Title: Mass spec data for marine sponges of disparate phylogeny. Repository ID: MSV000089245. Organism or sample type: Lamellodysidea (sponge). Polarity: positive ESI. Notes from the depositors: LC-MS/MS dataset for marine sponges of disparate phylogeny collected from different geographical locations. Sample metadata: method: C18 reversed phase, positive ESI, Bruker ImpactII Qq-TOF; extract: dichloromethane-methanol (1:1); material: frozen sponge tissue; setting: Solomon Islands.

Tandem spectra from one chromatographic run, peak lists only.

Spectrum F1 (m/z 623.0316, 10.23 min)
623.0321, 100.0
540.0059, 76.2
558.0155, 41.7
477.9894, 34.4
393.9709, 30.8
475.9949, 26.1
455.9868, 24.3
351.9582, 22.5
413.9770, 19.1

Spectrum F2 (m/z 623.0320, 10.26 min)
623.0339, 100.0
540.0061, 79.7
477.9896, 38.4
393.9703, 32.7
475.9932, 29.3
558.0167, 25.6
413.9773, 23.1
331.9528, 19.6
455.9868, 18.5
415.9716, 16.7

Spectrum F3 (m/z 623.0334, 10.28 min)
623.0320, 100.0
540.0056, 71.3
477.9895, 34.0
393.9703, 30.6
558.0161, 26.3
475.9954, 25.6
455.9852, 22.0
331.9533, 20.3
413.9780, 19.4
289.9414, 16.1

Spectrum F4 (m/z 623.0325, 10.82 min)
623.0314, 100.0
540.0049, 85.6
477.9887, 42.0
558.0159, 41.3
475.9925, 32.5
455.9874, 32.4
393.9706, 29.5
413.9780, 27.1
331.9513, 18.4

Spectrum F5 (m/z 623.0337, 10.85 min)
623.0338, 100.0
540.0071, 78.5
393.9691, 38.6
477.9885, 32.1
558.0184, 28.1
475.9947, 22.4
331.9543, 21.4
455.9882, 19.4
413.9778, 17.1

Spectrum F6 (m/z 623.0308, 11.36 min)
623.0328, 100.0
540.0063, 78.3
477.9887, 42.4
558.0175, 30.0
393.9704, 28.7
331.9527, 28.2
475.9945, 23.7
455.9884, 20.2
413.9766, 17.9

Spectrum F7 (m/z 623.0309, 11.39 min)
623.0312, 100.0
540.0061, 90.2
558.0159, 45.4
475.9921, 36.7
477.9911, 34.5
393.9704, 34.2
455.9872, 24.8
415.9738, 24.0

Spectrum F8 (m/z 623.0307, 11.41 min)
623.0322, 100.0
540.0057, 68.0
477.9898, 31.6
558.0161, 27.0
393.9698, 26.8
475.9950, 24.4
415.9706, 18.2
455.9891, 15.9

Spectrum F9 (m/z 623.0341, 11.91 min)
623.0322, 100.0
540.0062, 89.9
475.9938, 41.6
477.9890, 39.8
393.9709, 35.2
558.0155, 33.4
455.9866, 25.8
413.9765, 21.5
415.9739, 19.8

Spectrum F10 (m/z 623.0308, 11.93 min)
623.0328, 100.0
540.0062, 84.4
477.9883, 48.1
393.9702, 35.3
475.9922, 34.8
455.9876, 32.0
413.9762, 27.5
558.0172, 26.9
415.9708, 22.3
351.9577, 21.1

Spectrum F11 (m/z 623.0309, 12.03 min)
623.0342, 100.0
540.0054, 81.3
477.9905, 34.3
558.0164, 34.3
455.9871, 30.7
393.9704, 28.0
475.9943, 24.0
413.9764, 17.4
602.4180, 17.0

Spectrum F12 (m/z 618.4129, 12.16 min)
600.4026, 100.0
540.0060, 47.4
601.4070, 41.9
618.4150, 29.1
557.3600, 26.5
385.3455, 23.0
477.9893, 22.5

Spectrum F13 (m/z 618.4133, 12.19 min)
600.4006, 100.0
540.0055, 57.1
601.4049, 33.1
477.9891, 27.1
155.0107, 25.2
618.4151, 21.4
428.3876, 19.2

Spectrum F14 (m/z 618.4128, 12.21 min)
600.4025, 100.0
540.0070, 55.7
601.4050, 38.4
393.9709, 27.0
618.4146, 23.6
475.9934, 23.0

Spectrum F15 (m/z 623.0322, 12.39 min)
623.0314, 100.0
540.0077, 79.3
393.9701, 31.6
477.9889, 31.1
475.9929, 30.3
558.0186, 22.7
455.9890, 20.9

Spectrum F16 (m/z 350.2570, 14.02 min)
313.2729, 100.0
239.2366, 61.5
350.2583, 57.4
331.2832, 28.5
230.1891, 19.1
314.2774, 18.5
240.2387, 15.6

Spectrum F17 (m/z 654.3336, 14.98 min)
637.3051, 100.0
581.2434, 45.7
638.3080, 33.7
525.1803, 27.8
393.0863, 27.1
337.0233, 26.4
582.2473, 13.2
526.1835, 8.5
639.3127, 7.4
147.1160, 6.6
469.1183, 6.1
394.0891, 5.9
239.0445, 4.8

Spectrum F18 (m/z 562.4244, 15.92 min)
562.4227, 100.0
545.2561, 57.2
503.2452, 53.5
547.2697, 52.3
476.2203, 37.4
504.2498, 35.9
515.2437, 34.8
477.2637, 34.7

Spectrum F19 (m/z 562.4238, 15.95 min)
562.4222, 100.0
547.2688, 33.2
98.9841, 26.7

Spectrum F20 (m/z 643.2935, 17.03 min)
643.2927, 100.0
503.4458, 30.5
504.4498, 10.1
95.0862, 5.1

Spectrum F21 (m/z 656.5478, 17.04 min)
656.5463, 100.0
446.3474, 8.3
654.5481, 5.4
428.3381, 4.4
447.3497, 2.8

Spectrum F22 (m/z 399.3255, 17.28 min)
399.3248, 100.0
69.0707, 9.8
83.0861, 6.1
338.3404, 4.0
125.0602, 2.5

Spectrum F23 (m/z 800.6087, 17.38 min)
184.0724, 100.0
800.6040, 38.3
104.1070, 27.8
196.0728, 11.1
132.1012, 9.8
798.6011, 6.8
467.3126, 6.4
185.0762, 5.1

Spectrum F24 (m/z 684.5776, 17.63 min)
684.5769, 100.0
474.3799, 3.3

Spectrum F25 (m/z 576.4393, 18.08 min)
576.4383, 100.0
404.4258, 44.3
405.4282, 12.6
422.4345, 9.4
155.0104, 7.1

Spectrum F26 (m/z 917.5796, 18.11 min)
551.2647, 100.0
917.5786, 74.6
552.2708, 62.5
639.2819, 21.7
553.2738, 18.3
640.2847, 8.9
579.2599, 8.3
607.2563, 7.3
830.5714, 6.7
831.5757, 4.5
580.2636, 4.3

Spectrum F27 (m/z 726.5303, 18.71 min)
119.0848, 100.0
726.5284, 24.2
120.0881, 11.6
681.4717, 8.4
111.0440, 7.3
129.0538, 6.3
135.0793, 5.7
682.4738, 4.1
91.0541, 4.1

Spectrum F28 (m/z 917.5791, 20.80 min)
917.5775, 100.0
579.2596, 52.6
639.2807, 46.3
607.2549, 32.0
580.2622, 29.1
565.2441, 24.6
552.2725, 19.8
640.2819, 19.6
503.2430, 13.5
608.2568, 12.8
885.5516, 12.3
521.2537, 10.8
606.2450, 9.7
566.2487, 8.2
553.2756, 7.2
581.2667, 5.9
886.5532, 5.6
480.2518, 5.5
799.5527, 5.1
504.2479, 4.2
641.2874, 4.2
547.2339, 3.8

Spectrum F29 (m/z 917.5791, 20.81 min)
917.5783, 100.0
579.2599, 54.3
639.2807, 45.0
607.2541, 35.1
580.2637, 24.6
565.2437, 24.4
552.2721, 20.2
640.2833, 16.9
503.2432, 15.8
606.2470, 15.4
608.2585, 11.7
521.2543, 11.1
885.5526, 9.1
566.2466, 8.4
886.5563, 7.3
553.2748, 6.9
581.2650, 6.4
799.5508, 5.2
480.2495, 4.7
522.2557, 4.3
641.2872, 4.2
520.2451, 4.0

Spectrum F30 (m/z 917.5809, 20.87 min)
917.5785, 100.0
579.2603, 58.9
639.2801, 48.4
607.2528, 31.6
580.2644, 28.5
565.2438, 23.7
552.2715, 22.1
640.2834, 18.1
503.2431, 14.1
608.2580, 12.7
521.2532, 11.5
606.2473, 11.0
885.5531, 10.5
566.2466, 9.3
581.2678, 8.0
553.2748, 7.1
480.2503, 6.9
799.5487, 6.0
886.5596, 5.5
504.2457, 5.3
641.2857, 4.3

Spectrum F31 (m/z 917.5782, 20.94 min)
917.5765, 100.0
579.2598, 59.1
639.2805, 44.7
607.2534, 37.2
580.2637, 32.8
565.2434, 27.4
552.2727, 21.0
640.2836, 20.3
606.2470, 14.5
503.2433, 13.9
608.2552, 13.6
566.2464, 11.3
885.5535, 10.4
521.2537, 10.1
886.5571, 8.1
581.2673, 7.7
553.2766, 7.7
799.5513, 7.0
480.2516, 5.6
522.2556, 5.4

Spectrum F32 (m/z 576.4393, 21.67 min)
576.4378, 100.0
404.4248, 56.6
405.4270, 19.9
422.4343, 12.7
155.0094, 9.1
98.9847, 4.7
423.4373, 4.5

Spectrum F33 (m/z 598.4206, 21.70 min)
598.4203, 100.0
176.9914, 41.9
555.3779, 11.3
120.9658, 8.0
145.9973, 5.4
556.3810, 5.4

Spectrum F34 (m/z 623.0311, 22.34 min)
623.0323, 100.0
540.0056, 84.5
477.9901, 39.1
393.9698, 36.8
558.0166, 34.1
475.9937, 32.0
455.9870, 22.5
331.9541, 20.4
413.9747, 19.5
415.9720, 15.7
351.9607, 12.2
457.9832, 10.4
541.0085, 10.2
373.9652, 10.1

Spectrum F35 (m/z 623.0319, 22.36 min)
623.0319, 100.0
540.0062, 85.2
477.9885, 42.5
558.0165, 34.1
475.9924, 33.9
393.9702, 32.7
455.9868, 21.7
413.9758, 20.8
415.9717, 20.1
331.9528, 15.5
351.9593, 14.3
541.0100, 11.7
457.9828, 11.3
289.9438, 10.2
269.9369, 10.1

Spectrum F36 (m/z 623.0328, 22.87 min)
623.0325, 100.0
540.0063, 80.7
477.9890, 38.6
393.9705, 33.9
475.9935, 32.5
558.0179, 28.9
455.9872, 26.2
413.9769, 20.5
415.9718, 19.3
331.9529, 17.3
351.9610, 15.6
289.9423, 14.6
125.9913, 10.0
541.0103, 8.9

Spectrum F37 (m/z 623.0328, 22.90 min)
623.0325, 100.0
540.0065, 71.9
477.9897, 36.2
393.9695, 31.7
558.0178, 29.2
475.9953, 25.8
455.9873, 22.6
413.9765, 17.2
331.9534, 16.6
415.9738, 16.3
289.9426, 12.1

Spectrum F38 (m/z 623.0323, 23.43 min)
623.0324, 100.0
540.0058, 78.3
477.9905, 35.2
393.9697, 31.1
558.0184, 29.1
475.9952, 24.6
413.9767, 24.4
455.9870, 21.1
331.9536, 16.0
415.9718, 14.3
351.9600, 11.9
289.9430, 10.5

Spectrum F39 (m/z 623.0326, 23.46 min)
623.0317, 100.0
540.0057, 90.2
477.9906, 36.0
393.9702, 35.5
558.0175, 28.2
455.9869, 25.4
413.9758, 23.4
475.9941, 23.0
415.9718, 18.0
331.9529, 17.3
351.9585, 11.3
289.9422, 11.1

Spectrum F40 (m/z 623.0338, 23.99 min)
623.0327, 100.0
540.0062, 83.1
477.9895, 38.3
393.9701, 30.7
475.9925, 26.6
558.0161, 24.8
413.9765, 20.7
455.9867, 17.0
415.9730, 16.8
331.9543, 16.7
